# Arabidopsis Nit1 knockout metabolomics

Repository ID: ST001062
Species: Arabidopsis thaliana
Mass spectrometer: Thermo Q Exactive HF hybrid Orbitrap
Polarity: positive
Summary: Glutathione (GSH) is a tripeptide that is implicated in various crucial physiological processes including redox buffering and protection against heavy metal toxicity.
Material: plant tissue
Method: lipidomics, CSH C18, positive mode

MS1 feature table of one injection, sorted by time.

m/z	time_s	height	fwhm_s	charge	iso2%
760.2029	326	6.6e5	4	-	-
304.2113	326	6.3e5	2	-	-
814.6414	326	5.6e5	3	-	-
804.6243	326	4.2e5	2	-	-
815.6436	326	4.9e5	4	-	-
190.6498	326	4.3e5	3	-	-
492.4421	327	4.7e5	2	-	-
311.2584	327	3.2e6	4	1	-
337.2740	327	3.1e6	4	1	-
595.5289	327	9.5e5	4	-	-
508.5460	327	4.7e5	3	-	-
411.3625	327	6.6e5	4	-	-
233.1124	327	6.5e5	5	-	-
193.1505	327	5.2e5	4	-	-
593.5148	328	2.7e6	3	1	-
577.5200	328	2.1e6	4	1	-
193.1450	328	8.8e5	3	-	-
755.5678	328	6.5e5	3	-	-
582.5450	328	4.3e5	4	-	-
610.5409	328	4.0e5	4	-	-
193.3960	328	3.9e5	3	-	-
800.6255	328	2.9e6	3	1	15
793.5229	328	7.8e5	4	-	-
785.5882	329	3.7e5	3	-	-
756.5542	330	1.1e6	4	1	-
209.0812	331	5.9e5	7	-	-
556.5308	331	2.2e6	3	1	-
478.3899	331	7.0e5	7	-	-
864.2700	331	4.4e5	3	1	75
919.5593	331	3.6e5	4	1	-
764.5311	331	4.6e5	4	-	-
594.5102	332	1.2e6	4	1	-
619.5302	332	9.7e5	3	1	-
226.8766	332	6.6e5	4	2	-
629.2257	332	5.2e5	4	1	-
601.5192	332	5.0e5	3	1	-
227.1273	332	4.8e5	4	-	-
226.8838	332	4.3e5	4	2	-
994.6291	332	3.6e5	4	1	-
826.6417	332	9.4e5	3	1	-
906.5170	332	8.4e5	3	-	-
692.5233	332	4.1e5	5	-	-
868.6871	332	3.3e5	2	-	-
792.5628	333	3.4e5	3	-	-
552.4334	333	3.7e6	5	-	-
929.5051	333	3.0e6	4	1	42
553.4378	333	2.1e6	5	1	-
810.6257	333	1.0e6	2	1	-
840.6567	333	9.7e5	5	1	23
563.4677	333	8.0e5	3	1	-
658.5415	333	7.6e5	3	-	-
569.4357	333	4.4e5	3	1	-
583.4155	333	4.2e5	5	-	-
769.4880	333	4.0e5	6	1	-
551.4258	333	3.7e5	5	-	-
723.5221	333	4.6e5	3	-	-
746.5706	334	4.7e5	4	-	-
870.0024	334	3.4e5	4	-	-
214.1020	335	1.2e6	16	-	-
866.5424	335	5.8e5	3	1	-
606.5096	335	3.4e5	3	-	-
196.8976	335	3.1e6	3	-	-
816.5764	335	2.9e6	4	1	11
809.0850	335	2.7e6	3	1	-
797.5922	335	2.4e6	3	2	-
196.9035	335	2.0e6	3	-	-
787.5189	335	1.3e6	4	-	-
824.5569	335	1.1e6	2	1	-
184.0737	335	8.9e5	3	-	-
876.5723	335	7.9e5	3	1	-
799.0949	335	5.6e5	2	-	-
806.0768	335	4.1e5	2	-	-
830.6384	335	4.1e5	3	-	-
163.1331	336	1.8e6	44	-	-
304.2102	336	4.9e5	5	-	-
214.1056	336	4.9e5	3	-	-
214.0321	336	4.0e5	4	-	-
214.0709	336	3.5e5	9	-	-
131.1626	336	1.6e6	8	-	-
732.5550	336	3.7e5	3	-	-
967.6345	337	3.8e6	4	1	20
822.0933	337	3.8e5	3	-	-
740.5202	337	1.9e6	4	1	-
902.6491	338	2.0e6	3	1	16
924.6320	338	4.0e5	3	1	-
131.1628	338	1.4e6	2	-	-
762.5035	338	4.8e5	3	1	-
998.2914	338	4.7e5	3	1	108
583.4519	338	3.3e5	4	-	-
834.6000	339	2.8e6	4	1	15
610.1852	339	5.6e5	4	-	-
611.1860	339	3.8e5	3	1	-
341.3058	339	3.4e5	8	-	-
620.5333	339	3.3e5	2	-	-
214.1057	340	3.7e5	3	-	-
413.2669	340	1.8e6	5	1	-
883.5392	340	1.7e6	2	1	-
800.6568	340	1.4e6	3	1	18
436.3428	340	1.3e6	12	1	-
656.5836	340	1.0e6	3	1	-
